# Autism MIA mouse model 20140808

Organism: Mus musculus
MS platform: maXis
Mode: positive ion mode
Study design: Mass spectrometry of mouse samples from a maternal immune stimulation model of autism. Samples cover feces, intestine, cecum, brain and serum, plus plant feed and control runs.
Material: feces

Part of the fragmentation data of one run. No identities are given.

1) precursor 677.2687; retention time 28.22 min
    [96.035,20]
    [149.133,23]
    [190.050,20]
    [231.144,23]
    [231.168,24]
    [266.126,21]
    [337.204,39]
    [338.211,22]
    [339.219,23]
    [341.201,27]
    [353.123,22]
    [353.261,21]
    [355.214,78]
    [356.214,46]
    [360.994,21]
    [361.021,50]
    [361.234,26]
    [373.224,59]
    [374.222,29]
    [377.689,21]
    [379.013,29]
    [426.265,25]
    [452.521,22]
    [555.826,21]
    [580.978,22]
    [663.181,21]
    [675.290,23]
    [677.269,100]

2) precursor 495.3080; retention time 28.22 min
    [119.084,40]
    [126.015,40]
    [150.101,40]
    [154.902,37]
    [171.115,40]
    [176.150,42]
    [188.043,45]
    [206.102,38]
    [217.072,38]
    [218.125,37]
    [226.171,43]
    [266.103,42]
    [270.242,41]
    [292.107,40]
    [325.159,47]
    [333.694,42]
    [340.136,73]
    [367.289,37]
    [379.022,76]
    [391.650,39]
    [413.253,42]
    [418.041,40]
    [446.913,47]
    [456.289,40]
    [466.828,42]
    [493.260,41]
    [493.293,51]
    [495.313,100]

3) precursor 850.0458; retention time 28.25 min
    [98.980,30]
    [137.085,31]
    [151.070,34]
    [185.110,30]
    [187.059,31]
    [221.130,31]
    [353.141,49]
    [355.215,30]
    [379.003,37]
    [394.220,31]
    [441.255,36]
    [459.241,35]
    [486.317,31]
    [506.277,37]
    [513.357,30]
    [525.292,43]
    [540.310,31]
    [543.295,37]
    [599.245,30]
    [615.505,31]
    [618.785,31]
    [663.401,32]
    [705.381,31]
    [722.275,30]
    [807.987,100]
    [846.616,33]
    [847.568,43]
    [850.047,69]

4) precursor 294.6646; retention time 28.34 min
    [98.978,60]
    [109.058,55]
    [133.108,55]
    [153.105,60]
    [154.951,56]
    [165.069,71]
    [165.152,62]
    [167.155,57]
    [168.092,59]
    [172.038,74]
    [185.042,100]
    [205.095,63]
    [227.092,57]
    [237.122,55]
    [240.114,66]
    [243.112,57]
    [247.093,57]
    [256.104,63]
    [258.126,60]
    [260.043,59]
    [262.779,71]
    [265.056,62]
    [265.165,78]
    [266.174,69]
    [273.168,57]
    [274.102,65]
    [276.025,74]
    [283.271,64]

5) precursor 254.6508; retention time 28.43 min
    [96.109,22]
    [105.068,39]
    [107.086,35]
    [108.115,23]
    [109.098,34]
    [149.060,23]
    [153.021,25]
    [158.053,22]
    [160.820,26]
    [162.086,26]
    [175.030,23]
    [177.084,28]
    [181.082,26]
    [184.100,29]
    [193.038,22]
    [193.100,39]
    [207.112,26]
    [209.774,26]
    [216.129,35]
    [216.217,25]
    [225.135,100]
    [228.129,28]
    [234.162,23]
    [237.145,23]
    [239.090,28]
    [243.069,23]
    [245.153,33]
    [246.134,28]

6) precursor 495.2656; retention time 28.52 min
    [121.098,47]
    [137.064,66]
    [163.072,66]
    [259.264,43]
    [286.220,53]
    [395.218,60]
    [395.448,45]
    [401.115,45]
    [408.243,46]
    [408.765,52]
    [413.241,99]
    [427.352,47]
    [429.232,60]
    [429.293,45]
    [431.254,62]
    [436.290,48]
    [437.310,44]
    [438.769,45]
    [449.258,50]
    [451.776,45]
    [452.784,44]
    [453.277,48]
    [473.808,50]
    [475.272,48]
    [477.305,43]
    [480.275,61]
    [484.257,45]
    [495.272,100]

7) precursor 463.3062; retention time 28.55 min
    [95.088,40]
    [96.054,29]
    [135.067,32]
    [159.117,32]
    [162.020,36]
    [167.081,30]
    [173.117,45]
    [175.109,29]
    [195.138,30]
    [219.990,29]
    [246.113,28]
    [251.174,30]
    [253.195,72]
    [271.200,100]
    [271.205,54]
    [272.206,32]
    [287.186,28]
    [289.205,29]
    [300.161,35]
    [333.857,29]
    [359.216,41]
    [425.780,33]
    [427.289,32]
    [432.048,37]
    [451.696,38]
    [460.274,43]
    [461.282,39]
    [463.305,52]

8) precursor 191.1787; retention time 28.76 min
    [100.978,24]
    [117.852,21]
    [118.926,19]
    [131.060,28]
    [132.995,26]
    [133.062,30]
    [133.981,20]
    [134.944,23]
    [135.120,22]
    [138.015,20]
    [140.069,29]
    [141.071,7]
    [150.072,29]
    [151.084,26]
    [153.024,23]
    [158.078,29]
    [161.054,24]
    [162.146,22]
    [166.143,18]
    [167.042,18]
    [167.084,38]
    [171.031,26]
    [172.028,7]
    [176.086,28]
    [179.112,27]
    [181.098,31]
    [183.067,17]
    [191.179,100]

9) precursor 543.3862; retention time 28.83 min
    [137.104,31]
    [149.132,36]
    [163.153,30]
    [175.144,41]
    [191.181,100]
    [219.147,30]
    [247.103,32]
    [259.174,32]
    [291.176,32]
    [300.176,83]
    [300.681,50]
    [378.849,34]
    [410.242,38]
    [447.059,32]
    [467.820,30]
    [469.337,40]
    [475.312,40]
    [480.984,39]
    [494.677,32]
    [497.313,73]
    [498.505,37]
    [498.993,63]
    [501.319,43]
    [506.303,34]
    [506.819,78]
    [507.499,42]
    [507.986,31]
    [541.230,31]

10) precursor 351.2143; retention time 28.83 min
    [52.989,18]
    [93.859,19]
    [99.055,22]
    [105.067,20]
    [133.080,23]
    [156.042,21]
    [159.117,19]
    [165.069,19]
    [221.133,21]
    [233.954,19]
    [254.141,24]
    [262.991,26]
    [264.907,19]
    [271.058,88]
    [271.914,21]
    [273.070,19]
    [280.153,19]
    [285.077,20]
    [289.105,18]
    [300.192,20]
    [301.177,37]
    [319.145,23]
    [321.661,20]
    [329.674,23]
    [335.213,19]
    [336.245,21]
    [337.157,18]
    [351.213,100]

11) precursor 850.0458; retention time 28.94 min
    [109.087,41]
    [133.082,35]
    [137.078,42]
    [155.102,35]
    [311.094,36]
    [337.256,36]
    [359.209,36]
    [365.120,43]
    [369.277,42]
    [373.330,36]
    [376.995,35]
    [377.331,37]
    [379.387,40]
    [381.291,37]
    [385.183,40]
    [402.228,37]
    [404.083,36]
    [426.257,68]
    [448.237,44]
    [464.784,36]
    [505.659,35]
    [594.785,39]
    [622.713,39]
    [632.612,36]
    [806.786,40]
    [807.995,100]
    [816.399,37]
    [850.050,89]

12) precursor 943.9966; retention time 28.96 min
    [201.128,34]
    [204.162,32]
    [279.156,41]
    [323.211,34]
    [335.272,37]
    [349.165,34]
    [370.286,32]
    [406.313,35]
    [412.263,33]
    [424.370,31]
    [432.209,31]
    [442.283,34]
    [448.275,36]
    [455.326,68]
    [469.366,45]
    [470.334,51]
    [480.302,34]
    [483.336,52]
    [485.344,33]
    [499.380,49]
    [631.413,32]
    [658.264,41]
    [697.692,42]
    [708.268,46]
    [732.723,32]
    [922.033,33]
    [942.487,41]
    [943.993,100]

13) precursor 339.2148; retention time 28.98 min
    [121.113,36]
    [140.069,40]
    [143.079,39]
    [163.069,37]
    [173.141,39]
    [177.160,37]
    [180.103,54]
    [194.134,45]
    [206.047,38]
    [229.156,36]
    [242.139,35]
    [252.910,48]
    [264.154,41]
    [274.154,65]
    [278.157,38]
    [283.133,35]
    [288.191,35]
    [298.174,35]
    [303.175,46]
    [308.204,81]
    [308.707,36]
    [317.162,36]
    [323.118,39]
    [326.685,39]
    [332.159,38]
    [337.228,53]
    [337.325,37]
    [339.216,100]

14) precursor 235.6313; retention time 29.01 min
    [96.079,35]
    [158.053,25]
    [161.062,29]
    [166.071,29]
    [171.111,26]
    [180.929,26]
    [182.070,25]
    [183.086,33]
    [186.106,26]
    [187.109,35]
    [191.101,63]
    [193.160,29]
    [202.121,27]
    [204.148,26]
    [206.114,56]
    [208.107,31]
    [209.959,26]
    [214.114,26]
    [215.119,40]
    [215.152,30]
    [218.930,26]
    [221.156,33]
    [224.122,69]
    [226.110,33]
    [227.047,32]
    [228.148,25]
    [233.006,27]
    [233.125,100]

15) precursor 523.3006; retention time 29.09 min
    [131.012,33]
    [225.169,33]
    [232.236,35]
    [249.057,34]
    [257.126,32]
    [280.027,34]
    [282.103,37]
    [311.100,36]
    [337.152,34]
    [341.306,84]
    [356.166,38]
    [447.244,46]
    [462.459,38]
    [467.265,51]
    [467.312,40]
    [481.335,40]
    [483.240,34]
    [486.316,39]
    [491.791,36]
    [498.482,80]
    [498.538,38]
    [500.182,37]
    [500.761,36]
    [502.493,33]
    [511.277,46]
    [521.166,34]
    [521.303,45]
    [523.308,100]

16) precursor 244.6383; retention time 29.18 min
    [91.050,36]
    [95.084,32]
    [109.106,35]
    [117.053,32]
    [136.994,34]
    [145.045,30]
    [147.045,35]
    [147.115,38]
    [154.083,30]
    [155.092,37]
    [174.985,44]
    [183.035,45]
    [185.136,38]
    [191.106,38]
    [195.994,30]
    [196.089,37]
    [199.032,31]
    [204.089,32]
    [209.967,40]
    [212.148,34]
    [215.120,31]
    [216.184,30]
    [221.151,35]
    [228.121,42]
    [229.035,35]
    [229.086,31]
    [233.127,100]
    [233.188,30]

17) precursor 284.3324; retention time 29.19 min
    [116.106,19]
    [133.101,16]
    [141.043,17]
    [167.034,24]
    [186.986,19]
    [198.065,19]
    [205.066,19]
    [213.096,19]
    [214.118,21]
    [223.115,17]
    [230.092,17]
    [233.109,17]
    [235.157,17]
    [245.178,17]
    [246.160,18]
    [252.187,20]
    [256.113,18]
    [259.725,21]
    [263.088,17]
    [265.176,17]
    [266.158,17]
    [269.056,17]
    [270.130,17]
    [277.159,21]
    [280.107,17]
    [282.130,20]
    [282.294,17]
    [284.329,100]

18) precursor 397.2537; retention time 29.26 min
    [68.016,40]
    [96.091,43]
    [107.047,38]
    [135.083,43]
    [148.040,42]
    [153.045,47]
    [161.136,40]
    [184.070,46]
    [211.153,38]
    [253.188,40]
    [259.040,46]
    [307.935,59]
    [327.058,40]
    [330.104,39]
    [331.109,38]
    [332.856,44]
    [337.239,47]
    [354.166,44]
    [359.888,48]
    [363.132,39]
    [365.679,44]
    [366.672,47]
    [369.693,49]
    [375.686,44]
    [383.663,53]
    [395.236,63]
    [395.360,41]
    [397.252,100]

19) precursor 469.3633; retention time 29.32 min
    [105.138,39]
    [121.100,38]
    [133.098,36]
    [149.134,47]
    [196.120,34]
    [206.084,32]
    [225.077,32]
    [236.195,34]
    [244.161,32]
    [248.157,32]
    [255.217,32]
    [275.157,44]
    [307.237,32]
    [357.272,51]
    [358.181,37]
    [358.276,35]
    [385.301,34]
    [397.325,35]
    [409.307,35]
    [422.868,34]
    [434.780,34]
    [438.773,35]
    [445.988,39]
    [450.298,38]
    [459.250,37]
    [461.306,35]
    [467.277,36]
    [469.365,100]

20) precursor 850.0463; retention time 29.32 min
    [133.020,40]
    [163.143,38]
    [175.138,44]
    [184.121,42]
    [261.176,39]
    [267.109,40]
    [294.139,44]
    [315.094,38]
    [358.291,44]
    [369.264,86]
    [409.095,39]
    [413.107,47]
    [457.324,80]
    [475.337,55]
    [476.275,39]
    [503.185,43]
    [547.288,41]
    [633.323,40]
    [635.266,47]
    [637.764,41]
    [651.283,44]
    [683.042,38]
    [750.968,39]
    [808.006,82]
    [808.990,45]
    [834.495,40]
    [847.495,53]
    [850.042,100]

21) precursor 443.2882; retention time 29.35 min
    [91.084,14]
    [135.115,15]
    [137.055,19]
    [137.106,15]
    [161.131,23]
    [179.102,15]
    [188.155,15]
    [190.181,18]
    [203.178,23]
    [221.151,18]
    [235.208,15]
    [269.190,15]
    [273.174,16]
    [357.275,15]
    [358.287,23]
    [359.182,15]
    [363.810,16]
    [381.004,16]
    [393.880,18]
    [396.286,17]
    [405.137,18]
    [412.105,19]
    [427.365,19]
    [429.201,21]
    [441.268,27]
    [441.303,38]
    [441.333,34]
    [443.288,100]

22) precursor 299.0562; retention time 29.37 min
    [124.147,10]
    [137.062,9]
    [147.984,10]
    [149.045,9]
    [151.008,9]
    [159.118,10]
    [165.127,10]
    [181.014,15]
    [183.083,11]
    [189.217,11]
    [213.043,13]
    [219.227,9]
    [222.122,10]
    [224.123,9]
    [225.083,9]
    [226.143,9]
    [241.116,9]
    [242.145,9]
    [243.077,13]
    [248.151,9]
    [256.146,12]
    [266.145,10]
    [276.114,11]
    [277.169,9]
    [281.044,10]
    [291.101,9]
    [295.023,11]
    [299.055,100]

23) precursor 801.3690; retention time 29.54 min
    [159.145,22]
    [187.071,20]
    [203.013,47]
    [271.796,24]
    [333.171,20]
    [337.227,32]
    [353.201,31]
    [361.038,84]
    [362.049,35]
    [363.039,32]
    [371.198,33]
    [379.038,21]
    [408.147,21]
    [415.286,21]
    [426.264,28]
    [439.119,20]
    [443.286,30]
    [463.307,20]
    [488.323,20]
    [496.255,21]
    [529.260,22]
    [544.329,20]
    [569.342,21]
    [581.334,22]
    [598.253,20]
    [642.851,21]
    [682.216,26]
    [801.365,100]

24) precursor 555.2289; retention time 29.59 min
    [149.196,31]
    [184.069,31]
    [228.094,40]
    [284.752,34]
    [297.052,31]
    [335.188,40]
    [340.147,33]
    [353.198,100]
    [354.203,41]
    [371.209,57]
    [373.222,33]
    [397.305,31]
    [401.728,33]
    [403.069,34]
    [426.265,33]
    [439.140,34]
    [454.269,31]
    [497.277,33]
    [501.705,35]
    [507.238,33]
    [513.793,31]
    [531.724,33]
    [532.205,34]
    [538.619,34]
    [548.731,34]
    [553.310,41]
    [553.340,32]
    [555.226,88]

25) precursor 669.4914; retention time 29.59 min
    [85.104,19]
    [95.082,18]
    [102.068,21]
    [180.061,20]
    [201.156,19]
    [207.119,18]
    [227.086,18]
    [337.227,31]
    [340.235,18]
    [353.198,23]
    [353.230,23]
    [357.171,25]
    [359.218,52]
    [371.211,23]
    [373.203,19]
    [426.257,29]
    [435.140,19]
    [490.306,19]
    [497.230,20]
    [525.178,19]
    [631.367,18]
    [640.443,20]
    [646.824,21]
    [651.304,34]
    [659.917,21]
    [666.241,27]
    [667.457,29]
    [669.487,100]

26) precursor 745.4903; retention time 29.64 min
    [105.069,34]
    [142.022,30]
    [166.020,36]
    [184.077,34]
    [199.223,32]
    [219.144,30]
    [224.034,32]
    [226.018,34]
    [258.084,32]
    [298.232,31]
    [337.233,50]
    [353.197,100]
    [354.211,57]
    [356.232,42]
    [357.270,49]
    [363.408,34]
    [371.217,69]
    [373.227,42]
    [402.207,30]
    [431.213,31]
    [514.799,31]
    [525.729,35]
    [543.290,34]
    [554.180,32]
    [583.962,31]
    [605.557,38]
    [722.317,31]
    [742.150,34]

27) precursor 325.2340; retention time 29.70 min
    [135.120,60]
    [136.926,50]
    [142.067,33]
    [147.981,36]
    [148.066,31]
    [148.991,39]
    [165.988,30]
    [166.015,30]
    [167.986,31]
    [177.019,100]
    [180.093,35]
    [180.913,29]
    [184.003,47]
    [190.104,29]
    [195.031,53]
    [211.026,37]
    [213.040,41]
    [214.044,44]
    [221.094,31]
    [227.126,33]
    [227.176,31]
    [240.984,47]
    [258.995,47]
    [284.039,28]
    [291.896,29]
    [295.018,29]
    [306.293,29]
    [325.237,96]

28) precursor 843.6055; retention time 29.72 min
    [109.116,12]
    [135.117,19]
    [171.116,11]
    [217.200,11]
    [247.178,18]
    [289.228,11]
    [339.286,15]
    [351.409,11]
    [355.248,13]
    [357.279,100]
    [358.284,38]
    [373.263,12]
    [375.283,19]
    [376.292,14]
    [397.241,11]
    [449.248,11]
    [465.234,11]
    [525.333,11]
    [587.682,14]
    [592.813,15]
    [645.773,13]
    [650.724,11]
    [741.495,11]
    [788.428,11]
    [793.904,12]
    [826.609,13]
    [841.547,15]
    [843.607,16]

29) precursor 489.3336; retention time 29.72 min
    [89.889,53]
    [95.080,47]
    [137.057,47]
    [145.064,45]
    [155.035,49]
    [159.110,47]
    [161.054,46]
    [165.166,44]
    [171.109,45]
    [173.129,100]
    [190.162,47]
    [221.154,47]
    [229.162,47]
    [238.186,52]
    [285.178,56]
    [357.277,49]
    [392.149,53]
    [392.323,46]
    [417.317,50]
    [419.159,47]
    [422.209,44]
    [429.223,44]
    [441.284,59]
    [458.295,48]
    [460.554,52]
    [479.186,47]
    [486.224,55]
    [487.312,48]

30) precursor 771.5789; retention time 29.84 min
    [131.085,36]
    [133.103,38]
    [184.016,42]
    [281.223,42]
    [285.064,38]
    [325.237,53]
    [325.252,41]
    [325.263,49]
    [329.057,39]
    [339.267,39]
    [342.167,37]
    [343.262,100]
    [344.264,51]
    [361.272,89]
    [362.270,88]
    [379.285,42]
    [381.971,41]
    [382.254,37]
    [384.220,47]
    [401.274,53]
    [423.244,52]
    [538.366,37]
    [575.097,47]
    [603.815,39]
    [608.892,39]
    [626.774,39]
    [679.943,38]
    [723.339,45]

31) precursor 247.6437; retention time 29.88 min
    [53.920,41]
    [105.073,31]
    [110.038,37]
    [121.007,33]
    [125.941,33]
    [141.071,56]
    [150.059,43]
    [165.051,31]
    [167.034,47]
    [167.062,65]
    [170.077,31]
    [172.077,43]
    [175.119,34]
    [182.086,36]
    [183.086,31]
    [191.109,69]
    [194.128,31]
    [200.156,31]
    [204.102,35]
    [205.119,33]
    [215.095,36]
    [218.119,100]
    [219.067,43]
    [235.169,38]
    [236.112,33]
    [239.140,33]
    [239.935,35]
    [245.097,36]

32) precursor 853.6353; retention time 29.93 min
    [149.099,27]
    [180.077,24]
    [203.180,31]
    [220.064,27]
    [307.268,33]
    [325.247,50]
    [343.263,100]
    [344.266,48]
    [350.116,26]
    [361.280,30]
    [361.316,25]
    [362.263,31]
    [381.321,37]
    [401.262,30]
    [421.344,31]
    [439.361,25]
    [455.339,61]
    [455.390,24]
    [473.298,25]
    [473.351,48]
    [476.266,39]
    [477.279,31]
    [505.287,24]
    [597.552,26]
    [850.059,28]
    [851.071,28]
    [851.622,40]
    [853.647,41]

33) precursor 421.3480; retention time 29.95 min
    [97.105,24]
    [136.076,26]
    [141.078,22]
    [175.148,27]
    [215.186,22]
    [271.010,25]
    [301.237,22]
    [307.133,23]
    [308.200,23]
    [311.869,22]
    [314.174,24]
    [330.198,25]
    [333.142,24]
    [342.211,25]
    [343.262,50]
    [344.266,22]
    [358.294,22]
    [380.240,70]
    [380.751,33]
    [381.203,28]
    [389.748,37]
    [398.257,100]
    [399.224,62]
    [400.229,32]
    [407.261,60]
    [407.748,37]
    [417.268,22]
    [419.361,39]

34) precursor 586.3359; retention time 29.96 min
    [129.073,40]
    [130.017,49]
    [147.117,40]
    [161.125,35]
    [165.076,36]
    [171.116,34]
    [173.117,33]
    [175.145,38]
    [219.015,35]
    [226.248,35]
    [289.178,39]
    [300.079,46]
    [359.684,35]
    [378.249,36]
    [393.671,42]
    [426.001,35]
    [435.800,36]
    [445.240,45]
    [456.832,35]
    [499.814,42]
    [544.282,43]
    [549.360,34]
    [566.261,45]
    [571.787,34]
    [578.406,39]
    [583.370,100]
    [584.411,49]
    [586.339,81]

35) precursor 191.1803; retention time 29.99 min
    [88.966,26]
    [93.067,28]
    [107.080,30]
    [116.930,24]
    [131.071,34]
    [131.963,33]
    [134.947,23]
    [137.101,30]
    [140.967,4]
    [141.097,33]
    [144.046,16]
    [146.096,26]
    [146.963,43]
    [147.984,36]
    [149.967,27]
    [152.943,30]
    [158.058,43]
    [161.085,26]
    [165.089,28]
    [170.163,30]
    [171.202,28]
    [175.117,31]
    [177.111,18]
    [178.100,43]
    [189.072,10]
    [189.217,18]
    [191.179,100]

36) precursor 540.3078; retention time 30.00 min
    [95.084,32]
    [133.103,37]
    [134.105,33]
    [144.065,35]
    [161.097,37]
    [184.078,37]
    [229.213,43]
    [291.091,35]
    [341.145,32]
    [422.291,34]
    [463.276,32]
    [473.202,32]
    [481.232,41]
    [486.562,39]
    [487.255,34]
    [497.320,100]
    [498.495,98]
    [498.587,35]
    [499.849,36]
    [507.503,71]
    [510.935,34]
    [517.254,42]
    [518.993,34]
    [524.328,58]
    [530.289,36]
    [538.263,50]
    [538.338,40]
    [540.305,90]

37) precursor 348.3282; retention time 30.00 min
    [107.088,21]
    [119.925,16]
    [121.038,17]
    [127.017,20]
    [142.062,16]
    [149.106,16]
    [149.145,16]
    [159.119,31]
    [160.074,17]
    [161.105,16]
    [162.138,18]
    [189.099,17]
    [213.047,15]
    [241.156,15]
    [243.099,17]
    [261.223,18]
    [277.156,19]
    [279.228,23]
    [280.250,18]
    [301.168,17]
    [304.298,24]
    [311.116,16]
    [317.111,17]
    [327.172,17]
    [335.709,17]
    [346.165,15]
    [346.304,26]
    [348.325,100]

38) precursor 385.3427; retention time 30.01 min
    [109.104,32]
    [130.087,54]
    [137.062,32]
    [147.110,35]
    [172.824,38]
    [199.110,32]
    [217.068,36]
    [226.882,38]
    [245.128,32]
    [247.903,40]
    [254.157,33]
    [266.222,35]
    [289.262,34]
    [295.190,38]
    [303.113,37]
    [322.302,51]
    [324.016,40]
    [324.325,44]
    [325.248,32]
    [340.150,35]
    [351.767,33]
    [352.184,33]
    [365.195,40]
    [366.667,38]
    [368.264,32]
    [370.156,33]
    [373.691,31]
    [385.348,100]

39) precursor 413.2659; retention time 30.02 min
    [119.090,16]
    [135.127,13]
    [136.120,19]
    [137.134,14]
    [169.096,15]
    [173.138,16]
    [193.132,16]
    [213.157,13]
    [226.030,14]
    [255.811,14]
    [258.151,13]
    [274.194,15]
    [330.328,15]
    [333.211,13]
    [335.990,16]
    [355.300,14]
    [357.272,19]
    [358.282,20]
    [360.102,13]
    [373.265,13]
    [378.848,13]
    [388.664,15]
    [391.136,16]
    [395.184,15]
    [403.256,15]
    [410.236,14]
    [410.356,14]
    [413.262,100]

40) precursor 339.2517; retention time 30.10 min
    [138.048,66]
    [139.010,58]
    [149.096,64]
    [161.090,56]
    [175.151,66]
    [213.163,61]
    [227.062,55]
    [229.140,64]
    [234.015,90]
    [250.144,62]
    [251.145,86]
    [252.208,57]
    [259.151,100]
    [261.176,74]
    [264.127,66]
    [277.692,67]
    [279.694,59]
    [282.157,57]
    [286.156,59]
    [286.685,56]
    [288.282,64]
    [289.157,58]
    [305.160,60]
    [307.193,63]
    [316.206,67]
    [317.059,65]
    [324.170,59]
    [337.228,80]

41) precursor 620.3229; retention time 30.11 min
    [46.939,12]
    [91.007,12]
    [135.007,13]
    [147.042,17]
    [226.080,13]
    [230.042,89]
    [231.044,25]
    [246.078,13]
    [283.065,13]
    [361.266,17]
    [391.285,19]
    [394.227,18]
    [413.262,30]
    [426.317,13]
    [443.752,13]
    [456.683,15]
    [461.694,13]
    [463.152,13]
    [465.249,19]
    [521.311,15]
    [533.251,24]
    [565.225,13]
    [567.438,13]
    [581.279,13]
    [584.197,14]
    [603.716,16]
    [617.378,12]
    [620.317,100]

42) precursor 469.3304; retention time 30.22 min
    [54.972,58]
    [95.045,54]
    [109.105,63]
    [145.097,93]
    [147.112,100]
    [196.103,57]
    [199.111,56]
    [218.171,55]
    [246.178,54]
    [271.079,57]
    [282.144,59]
    [355.253,84]
    [365.196,58]
    [373.272,97]
    [407.235,57]
    [410.250,97]
    [410.762,58]
    [411.230,97]
    [412.226,60]
    [413.267,79]
    [429.232,90]
    [429.287,63]
    [434.780,64]
    [437.770,63]
    [442.317,65]
    [447.242,62]
    [459.273,64]
    [467.717,60]

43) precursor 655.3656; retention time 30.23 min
    [142.939,18]
    [155.114,17]
    [164.160,22]
    [263.079,28]
    [339.242,18]
    [355.263,17]
    [381.252,18]
    [392.252,18]
    [399.130,17]
    [401.764,17]
    [411.294,17]
    [413.262,23]
    [417.089,22]
    [418.219,18]
    [427.242,20]
    [450.754,22]
    [459.782,19]
    [460.247,17]
    [469.564,20]
    [471.258,17]
    [478.717,17]
    [488.345,22]
    [527.034,20]
    [574.272,18]
    [606.231,19]
    [622.822,19]
    [653.399,19]
    [655.372,100]

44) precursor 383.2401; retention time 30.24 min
    [116.104,32]
    [135.113,32]
    [162.093,31]
    [177.994,38]
    [179.176,33]
    [182.084,30]
    [182.129,34]
    [184.072,32]
    [208.986,32]
    [224.162,30]
    [247.928,32]
    [268.313,49]
    [270.189,37]
    [288.073,41]
    [302.066,32]
    [313.965,30]
    [316.327,31]
    [330.086,38]
    [331.847,31]
    [340.077,32]
    [343.024,30]
    [347.146,30]
    [359.171,34]
    [363.332,37]
    [376.719,37]
    [381.034,33]
    [381.264,52]
    [383.244,100]

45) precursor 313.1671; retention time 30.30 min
    [105.083,48]
    [135.132,62]
    [137.134,50]
    [145.103,48]
    [146.101,53]
    [167.113,47]
    [170.085,55]
    [191.104,49]
    [198.110,48]
    [203.095,50]
    [232.154,68]
    [237.135,50]
    [243.146,50]
    [250.158,50]
    [251.098,53]
    [253.150,49]
    [261.144,50]
    [264.079,55]
    [270.990,48]
    [279.235,100]
    [293.176,55]
    [294.139,49]
    [295.127,48]
    [296.901,51]
    [302.159,54]
    [305.118,55]
    [311.179,68]
    [311.219,75]

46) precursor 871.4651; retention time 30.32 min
    [95.082,12]
    [145.100,14]
    [149.126,14]
    [307.283,13]
    [356.253,15]
    [390.321,17]
    [393.351,13]
    [413.270,14]
    [457.283,13]
    [475.251,12]
    [491.165,14]
    [499.347,13]
    [534.313,16]
    [590.279,14]
    [609.678,16]
    [612.642,13]
    [616.837,14]
    [659.172,13]
    [715.642,14]
    [750.951,13]
    [754.410,13]
    [822.912,13]
    [843.407,16]
    [867.449,13]
    [867.924,14]
    [869.424,13]
    [869.520,23]
    [871.464,100]

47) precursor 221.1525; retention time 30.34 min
    [84.074,23]
    [122.066,16]
    [137.957,18]
    [141.090,17]
    [143.031,24]
    [144.037,17]
    [149.023,20]
    [150.028,17]
    [155.060,29]
    [155.080,15]
    [165.025,21]
    [168.084,19]
    [169.054,22]
    [170.098,28]
    [173.130,15]
    [175.172,19]
    [177.064,22]
    [194.084,23]
    [198.954,20]
    [200.105,15]
    [201.029,21]
    [201.099,23]
    [201.952,17]
    [205.166,18]
    [207.039,21]
    [208.127,19]
    [214.944,17]
    [221.152,100]

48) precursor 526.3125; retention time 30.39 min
    [137.057,41]
    [139.071,53]
    [145.110,44]
    [170.059,44]
    [176.107,42]
    [184.180,56]
    [202.124,41]
    [267.112,41]
    [282.044,39]
    [301.220,39]
    [308.109,43]
    [339.286,52]
    [341.296,100]
    [413.286,46]
    [415.219,43]
    [441.497,47]
    [450.298,41]
    [455.087,53]
    [459.194,50]
    [473.302,41]
    [488.292,41]
    [497.310,68]
    [497.833,47]
    [502.770,39]
    [506.282,63]
    [511.097,39]
    [514.231,41]
    [526.318,61]

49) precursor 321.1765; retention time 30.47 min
    [109.069,40]
    [121.109,40]
    [139.069,41]
    [154.981,41]
    [175.069,41]
    [179.113,46]
    [190.148,39]
    [199.125,43]
    [220.036,41]
    [238.040,45]
    [239.135,40]
    [240.154,44]
    [246.007,45]
    [257.146,59]
    [260.008,44]
    [262.142,42]
    [263.157,40]
    [264.025,81]
    [266.150,100]
    [271.141,67]
    [278.159,58]
    [280.155,45]
    [282.025,98]
    [294.078,45]
    [296.174,44]
    [297.752,44]
    [307.698,41]
    [319.155,72]

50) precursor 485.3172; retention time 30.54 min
    [109.104,41]
    [111.090,41]
    [135.081,39]
    [147.113,92]
    [175.143,46]
    [177.003,39]
    [191.211,48]
    [194.001,43]
    [199.145,59]
    [203.132,43]
    [233.147,40]
    [274.695,44]
    [335.210,40]
    [343.013,41]
    [401.298,41]
    [411.233,63]
    [423.329,100]
    [430.238,40]
    [439.300,52]
    [441.295,73]
    [453.260,43]
    [457.282,55]
    [463.139,41]
    [465.253,59]
    [466.029,57]
    [470.292,49]
    [475.789,53]
    [483.304,79]

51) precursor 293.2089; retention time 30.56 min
    [119.081,86]
    [121.075,77]
    [123.044,74]
    [127.021,91]
    [146.108,77]
    [151.145,85]
    [159.115,74]
    [161.100,82]
    [165.140,85]
    [178.977,97]
    [180.080,82]
    [194.916,92]
    [198.931,86]
    [229.150,80]
    [236.067,74]
    [239.947,77]
    [241.061,74]
    [249.151,80]
    [252.161,100]
    [254.103,88]
    [259.094,74]
    [261.079,91]
    [261.144,92]
    [270.160,80]
    [271.151,85]
    [274.046,89]
    [288.684,83]
    [289.702,86]
